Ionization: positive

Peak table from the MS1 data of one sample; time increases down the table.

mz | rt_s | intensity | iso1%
256.168 | 333 | 3.2e3 | -
185.115 | 333 | 7.1e3 | -
257.979 | 333 | 3.2e3 | -
459.377 | 334 | 5.8e3 | 29
478.326 | 334 | 2.3e3 | -
239.966 | 334 | 8.4e3 | -
398.768 | 334 | 2.3e3 | -
245.914 | 335 | 2.3e3 | -
219.899 | 335 | 3.0e3 | -
217.104 | 335 | 2.7e3 | -
455.384 | 335 | 8.0e3 | 28
298.040 | 335 | 2.3e3 | -
426.259 | 336 | 2.8e3 | -
237.002 | 336 | 4.2e3 | -
437.188 | 336 | 3.3e3 | -
346.309 | 336 | 2.7e3 | -
382.317 | 337 | 1.4e4 | 21
175.133 | 337 | 6.8e3 | -
255.010 | 337 | 2.7e3 | -
321.131 | 337 | 8.8e3 | 20
353.077 | 337 | 5.8e3 | -
219.896 | 337 | 2.8e3 | -
375.214 | 337 | 2.6e3 | -
399.076 | 337 | 2.6e3 | -
149.059 | 337 | 8.8e3 | -
104.107 | 337 | 5.8e3 | -
253.633 | 337 | 5.1e3 | 25
229.139 | 337 | 3.9e3 | -
103.075 | 337 | 2.5e3 | -
272.933 | 338 | 8.1e3 | -
396.311 | 338 | 7.2e3 | 23
126.990 | 338 | 4.8e3 | -
263.201 | 339 | 4.0e3 | -
125.086 | 339 | 3.1e3 | -
447.378 | 339 | 2.6e3 | -
218.977 | 339 | 2.4e3 | -
272.936 | 340 | 7.7e3 | -
350.254 | 341 | 5.2e3 | 28
101.953 | 341 | 3.6e3 | -
384.295 | 341 | 3.1e3 | -
389.247 | 341 | 2.7e3 | -
229.142 | 341 | 3.8e3 | -
446.312 | 341 | 2.9e3 | -
249.918 | 341 | 2.5e3 | -
149.082 | 341 | 2.7e3 | -
229.139 | 341 | 4.0e3 | -
316.322 | 341 | 3.8e3 | -
229.269 | 341 | 3.1e3 | -
790.556 | 341 | 3.1e3 | -
219.896 | 342 | 2.6e3 | -
325.198 | 342 | 2.5e3 | -
219.899 | 342 | 2.9e3 | -
241.178 | 342 | 3.4e3 | -
315.231 | 343 | 4.7e3 | -
241.175 | 343 | 2.9e3 | -
61.008 | 343 | 7.5e3 | -
266.287 | 343 | 2.9e3 | -
322.272 | 343 | 1.1e4 | 17
252.269 | 343 | 6.4e3 | -
149.060 | 344 | 8.2e3 | -
441.211 | 344 | 3.3e3 | -
625.248 | 344 | 2.8e3 | -
445.339 | 346 | 3.7e3 | -
245.914 | 346 | 2.3e3 | -
416.336 | 346 | 1.2e4 | 23
358.171 | 346 | 2.8e3 | -
452.276 | 346 | 4.7e3 | 23
217.104 | 346 | 3.5e3 | -
174.128 | 347 | 2.6e3 | -
325.198 | 347 | 4.6e3 | 19
257.979 | 347 | 3.0e3 | -
242.285 | 347 | 1.2e4 | 14
272.933 | 347 | 7.5e3 | -
359.235 | 347 | 2.7e3 | -
478.291 | 348 | 8.4e3 | 25
266.641 | 348 | 5.9e3 | -
337.272 | 348 | 4.4e3 | 29
282.903 | 348 | 4.0e3 | -
282.907 | 349 | 3.4e3 | -
646.475 | 349 | 2.3e3 | 39
216.947 | 349 | 2.3e3 | -
602.448 | 350 | 3.2e3 | -
266.641 | 350 | 7.7e3 | 31
272.936 | 350 | 7.4e3 | -
322.294 | 350 | 5.9e3 | 21
558.416 | 350 | 3.3e3 | 30
301.223 | 350 | 2.5e3 | -
277.236 | 351 | 9.2e3 | 14
514.393 | 351 | 3.2e3 | -
315.192 | 351 | 2.6e3 | -
440.274 | 351 | 2.9e3 | -
273.955 | 351 | 2.5e3 | -
256.299 | 351 | 5.8e3 | -
325.197 | 351 | 5.3e3 | -
470.375 | 351 | 3.1e3 | -
440.280 | 351 | 2.8e3 | -
511.158 | 352 | 1.7e4 | 24
527.131 | 352 | 1.1e4 | 25
387.270 | 352 | 3.3e3 | -
470.367 | 352 | 2.7e3 | 43
528.132 | 352 | 2.4e3 | -
422.326 | 352 | 5.2e3 | 30
284.295 | 352 | 5.6e3 | 18
516.307 | 352 | 3.0e3 | 24
302.305 | 353 | 1.8e4 | 18
266.638 | 353 | 7.5e3 | -
355.206 | 353 | 3.2e3 | -
526.291 | 353 | 3.2e3 | -
216.950 | 353 | 2.4e3 | -
415.353 | 353 | 1.3e4 | 24
272.933 | 353 | 7.8e3 | -
529.208 | 353 | 4.0e3 | 37
200.198 | 353 | 2.7e3 | -
279.096 | 354 | 7.7e3 | -
200.202 | 354 | 2.8e3 | -
497.196 | 354 | 2.7e3 | -
219.899 | 354 | 2.4e3 | -
343.332 | 354 | 1.2e4 | 25
361.272 | 354 | 5.5e3 | 23
279.650 | 354 | 4.1e3 | -
568.332 | 354 | 3.3e3 | -
365.311 | 354 | 3.2e3 | -
520.341 | 354 | 1.7e4 | 25
236.999 | 355 | 4.4e3 | -
437.190 | 355 | 3.2e3 | -
291.646 | 355 | 6.5e3 | 41
291.196 | 355 | 9.2e3 | -
125.083 | 355 | 3.7e3 | -
249.185 | 355 | 2.6e3 | -
478.328 | 356 | 2.5e3 | -
249.918 | 356 | 2.3e3 | -
442.350 | 356 | 8.3e3 | 26
272.933 | 356 | 7.9e3 | -
257.979 | 356 | 3.1e3 | -
440.280 | 356 | 2.4e3 | -
744.572 | 356 | 2.4e3 | -
442.355 | 357 | 7.9e3 | 32
229.139 | 357 | 3.7e3 | -
231.907 | 357 | 5.3e3 | -
278.027 | 357 | 2.4e3 | -
482.325 | 357 | 8.1e3 | -
439.194 | 358 | 2.3e3 | -
790.556 | 359 | 3.3e3 | -
570.286 | 359 | 2.4e3 | -
302.213 | 359 | 6.0e3 | -
303.647 | 359 | 7.5e3 | 37
590.321 | 359 | 2.7e3 | -
473.200 | 360 | 6.3e3 | 24
540.238 | 360 | 5.5e3 | -
500.271 | 360 | 4.3e3 | -
125.085 | 360 | 3.7e3 | -
282.907 | 360 | 3.4e3 | -
337.273 | 360 | 3.3e3 | -
313.235 | 360 | 3.0e3 | -
217.107 | 360 | 2.9e3 | -
479.185 | 360 | 8.3e3 | 23
497.198 | 360 | 7.6e3 | 20
258.623 | 360 | 5.2e3 | -
361.271 | 360 | 4.0e3 | -
516.242 | 360 | 3.7e3 | -
484.280 | 360 | 2.9e3 | 28
603.292 | 360 | 6.2e3 | -
330.126 | 360 | 4.1e3 | 37
643.280 | 360 | 3.2e3 | -
188.919 | 361 | 1.3e4 | -
231.910 | 361 | 8.5e3 | -
101.950 | 361 | 6.8e3 | -
558.289 | 361 | 5.5e3 | -
273.955 | 361 | 5.2e3 | -
77.039 | 361 | 4.2e3 | -
100.111 | 361 | 3.9e3 | -
216.951 | 361 | 3.3e3 | -
199.943 | 361 | 2.6e3 | -
542.321 | 361 | 1.5e4 | 25
604.293 | 361 | 9.9e3 | 30
457.399 | 361 | 8.3e3 | 31
272.933 | 361 | 7.6e3 | -
333.624 | 361 | 4.0e3 | 39
314.303 | 361 | 3.2e3 | -
241.976 | 361 | 2.5e3 | -
566.321 | 361 | 1.3e4 | -
628.292 | 361 | 5.6e3 | 34
321.621 | 361 | 4.5e3 | -
520.575 | 361 | 3.5e3 | -
283.657 | 361 | 3.4e3 | -
621.285 | 361 | 3.2e3 | 24
437.370 | 361 | 2.8e3 | -
327.077 | 362 | 4.5e3 | 22
147.036 | 362 | 3.5e3 | -
424.284 | 362 | 2.8e3 | -
234.040 | 362 | 2.8e3 | -
257.975 | 362 | 2.6e3 | -
165.990 | 363 | 4.2e3 | -
810.598 | 363 | 2.4e3 | 36
272.936 | 363 | 7.3e3 | -
758.574 | 363 | 4.4e3 | -
371.265 | 363 | 3.8e3 | -
126.990 | 364 | 4.9e3 | -
472.345 | 364 | 3.5e3 | -
359.241 | 364 | 2.3e3 | -
